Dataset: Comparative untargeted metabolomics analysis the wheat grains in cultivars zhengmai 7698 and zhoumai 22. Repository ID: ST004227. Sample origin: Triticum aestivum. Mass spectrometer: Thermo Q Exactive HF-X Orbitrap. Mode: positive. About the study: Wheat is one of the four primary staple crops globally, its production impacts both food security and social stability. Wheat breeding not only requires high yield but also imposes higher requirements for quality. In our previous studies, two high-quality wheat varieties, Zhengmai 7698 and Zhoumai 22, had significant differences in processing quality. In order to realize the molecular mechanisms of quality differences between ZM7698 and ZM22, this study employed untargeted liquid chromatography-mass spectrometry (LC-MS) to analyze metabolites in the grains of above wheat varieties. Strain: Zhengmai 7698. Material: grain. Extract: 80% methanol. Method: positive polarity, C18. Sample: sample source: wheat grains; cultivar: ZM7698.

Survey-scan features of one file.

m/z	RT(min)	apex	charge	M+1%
271.658	9.16	9.4e6	2	34
277.216	9.16	6.4e6	-	-
1391.871	9.16	6.0e6	1	106
1064.217	9.16	5.8e6	2	120
588.314	9.16	4.2e6	-	-
509.308	9.16	4.2e6	-	-
930.093	9.16	4.1e6	2	103
1129.641	9.17	2.3e7	1	65
801.987	9.17	2.0e7	2	90
558.295	9.17	1.8e7	1	36
626.274	9.17	1.8e7	1	28
933.102	9.17	1.4e7	2	117
835.981	9.17	8.3e6	2	109
1197.628	9.17	7.5e6	1	70
503.332	9.17	7.5e6	-	-
461.203	9.17	6.5e6	-	-
740.266	9.17	6.4e6	-	-
288.652	9.17	6.2e6	-	-
967.095	9.17	6.1e6	2	112
869.975	9.17	4.9e6	2	96
935.111	9.17	4.8e6	-	-
903.968	9.17	4.7e6	2	73
564.303	9.17	4.0e6	-	-
663.466	9.17	4.0e6	-	-
439.223	9.17	3.7e6	-	-
125.000	9.17	3.5e6	-	-
1192.769	9.17	3.5e6	2	190
1325.390	9.17	3.3e6	-	-
798.979	9.18	1.2e7	2	72
1062.156	9.18	9.3e6	-	-
619.439	9.18	6.5e6	-	-
833.475	9.18	5.7e6	-	-
542.820	9.18	5.0e6	-	-
542.091	9.18	4.9e6	-	-
1095.646	9.18	4.1e6	2	99
662.943	9.18	4.0e6	-	-
791.481	9.18	3.8e6	-	-
681.419	9.18	3.8e6	-	-
135.577	9.18	3.5e6	-	-
117.959	9.18	3.4e6	-	-
670.427	9.19	1.7e7	2	79
673.937	9.19	1.1e7	2	80
1279.916	9.19	8.6e6	1	51
531.324	9.19	6.4e6	2	68
411.286	9.19	5.5e6	2	77
607.300	9.19	4.4e6	-	-
299.198	9.19	3.9e6	-	-
371.101	9.20	5.6e6	-	-
551.307	9.20	5.3e6	-	-
520.123	9.20	3.5e6	-	-
502.329	9.21	2.2e7	-	-
605.295	9.21	1.3e7	-	-
558.903	9.21	1.3e7	-	-
387.250	9.21	7.9e6	-	-
814.271	9.21	6.9e6	-	-
520.280	9.21	5.5e6	-	-
520.412	9.21	4.7e6	-	-
812.616	9.21	3.9e6	-	-
321.180	9.22	3.6e6	-	-
882.258	9.22	3.6e6	-	-
263.230	9.23	1.0e7	-	-
740.516	9.23	7.1e6	-	-
302.178	9.23	6.7e6	-	-
351.250	9.23	6.6e6	-	-
137.132	9.23	6.2e6	-	-
542.399	9.23	6.1e6	-	-
599.428	9.23	4.8e6	-	-
803.051	9.23	3.7e6	-	-
302.186	9.24	1.1e7	-	-
399.308	9.24	1.1e7	1	28
558.436	9.24	1.0e7	1	46
559.405	9.24	9.5e6	2	59
550.914	9.24	4.6e6	-	-
641.267	9.25	8.1e6	-	-
303.221	9.25	7.2e6	-	-
263.253	9.25	6.7e6	-	-
302.196	9.26	1.7e7	-	-
619.285	9.26	1.5e7	1	31
550.389	9.26	1.2e7	-	-
302.161	9.26	6.9e6	-	-
444.337	9.26	5.4e6	-	-
301.075	9.26	4.5e6	-	-
718.532	9.27	9.1e6	-	-
380.265	9.27	7.0e6	-	-
469.329	9.27	5.9e6	-	-
419.290	9.27	5.8e6	-	-
802.044	9.27	4.6e6	-	-
443.351	9.27	3.6e6	-	-
109.101	9.28	2.2e7	-	-
397.310	9.28	7.9e6	-	-
738.544	9.28	6.1e6	-	-
280.319	9.28	5.7e6	-	-
263.215	9.28	4.8e6	-	-
128.107	9.29	2.2e7	-	-
123.117	9.29	1.7e7	-	-
432.203	9.29	1.4e7	-	-
575.412	9.29	9.2e6	-	-
225.204	9.29	7.9e6	-	-
366.222	9.29	5.2e6	-	-
532.390	9.29	3.4e6	-	-
318.219	9.29	1.9e7	-	-
133.101	9.29	1.9e7	1	18
283.272	9.29	7.8e6	-	-
571.006	9.29	7.3e6	-	-
629.350	9.29	3.9e6	-	-
161.132	9.30	2.5e7	-	-
302.294	9.30	1.5e7	-	-
487.360	9.30	1.1e7	1	41
303.265	9.30	1.0e7	-	-
433.232	9.30	8.2e6	-	-
300.962	9.30	6.5e6	-	-
303.348	9.30	5.4e6	-	-
502.291	9.30	4.9e6	-	-
313.273	9.31	1.3e7	-	-
350.235	9.31	1.3e7	-	-
718.121	9.31	8.8e6	-	-
550.891	9.31	8.3e6	-	-
690.018	9.31	6.6e6	-	-
922.728	9.31	6.0e6	-	-
191.179	9.31	3.9e6	-	-
302.150	9.32	2.7e7	-	-
135.117	9.32	2.3e7	1	14
498.256	9.32	2.3e7	1	30
302.335	9.32	1.7e7	-	-
644.475	9.32	1.3e7	1	33
151.112	9.32	9.4e6	-	-
137.096	9.32	8.4e6	-	-
349.241	9.32	7.0e6	-	-
804.595	9.32	4.7e6	-	-
205.195	9.32	4.4e6	-	-
217.195	9.32	4.0e6	-	-
120.089	9.32	3.6e6	-	-
189.164	9.32	2.6e7	1	19
303.232	9.32	2.4e7	-	-
116.986	9.32	2.4e7	-	-
179.179	9.32	1.5e7	-	-
219.211	9.32	1.2e7	-	-
627.494	9.32	1.0e7	1	50
185.173	9.32	8.3e6	-	-
213.204	9.32	6.0e6	-	-
319.223	9.32	4.9e6	-	-
747.490	9.32	3.8e6	-	-
133.101	9.33	2.5e7	-	-
114.092	9.33	2.0e7	-	-
305.254	9.33	1.7e7	-	-
168.138	9.33	1.5e7	-	-
221.591	9.33	1.5e7	-	-
151.148	9.33	1.3e7	-	-
531.386	9.33	1.1e7	-	-
203.180	9.33	1.0e7	-	-
782.484	9.33	7.6e6	-	-
690.519	9.33	6.4e6	2	108
150.136	9.33	5.1e6	-	-
578.995	9.34	2.7e7	2	43
147.117	9.34	2.7e7	-	-
119.086	9.34	2.4e7	-	-
123.117	9.34	2.2e7	-	-
207.174	9.34	1.7e7	-	-
1277.901	9.34	1.5e7	-	-
181.159	9.34	1.4e7	-	-
165.127	9.34	1.3e7	-	-
139.112	9.34	1.1e7	-	-
107.086	9.34	9.6e6	-	-
221.226	9.34	9.5e6	-	-
718.623	9.34	8.3e6	2	63
570.504	9.34	8.3e6	1	54
616.502	9.34	8.1e6	-	-
551.395	9.34	7.4e6	-	-
117.070	9.34	5.9e6	-	-
566.244	9.34	4.4e6	-	-
121.101	9.34	2.4e7	-	-
182.154	9.34	1.8e7	-	-
193.159	9.34	1.7e7	1	18
165.164	9.34	1.7e7	-	-
167.143	9.34	1.2e7	-	-
407.275	9.34	9.3e6	-	-
177.164	9.34	8.9e6	-	-
302.522	9.34	6.1e6	-	-
300.847	9.34	6.0e6	-	-
131.085	9.34	4.0e6	-	-
196.170	9.35	2.5e7	1	17
238.216	9.35	2.4e7	1	25
262.253	9.35	1.5e7	-	-
586.309	9.35	1.5e7	1	29
179.143	9.35	1.4e7	-	-
137.132	9.35	1.2e7	-	-
221.190	9.35	1.1e7	-	-
154.123	9.35	1.1e7	-	-
111.081	9.35	8.1e6	-	-
286.271	9.35	8.0e6	-	-
303.151	9.35	6.0e6	-	-
368.208	9.35	6.0e6	-	-
580.291	9.35	5.2e6	-	-
164.151	9.35	5.1e6	-	-
802.044	9.35	4.5e6	1	62
238.253	9.35	4.0e6	-	-
182.191	9.35	4.0e6	-	-
105.070	9.35	1.6e7	-	-
459.248	9.35	1.1e7	-	-
301.973	9.35	8.6e6	-	-
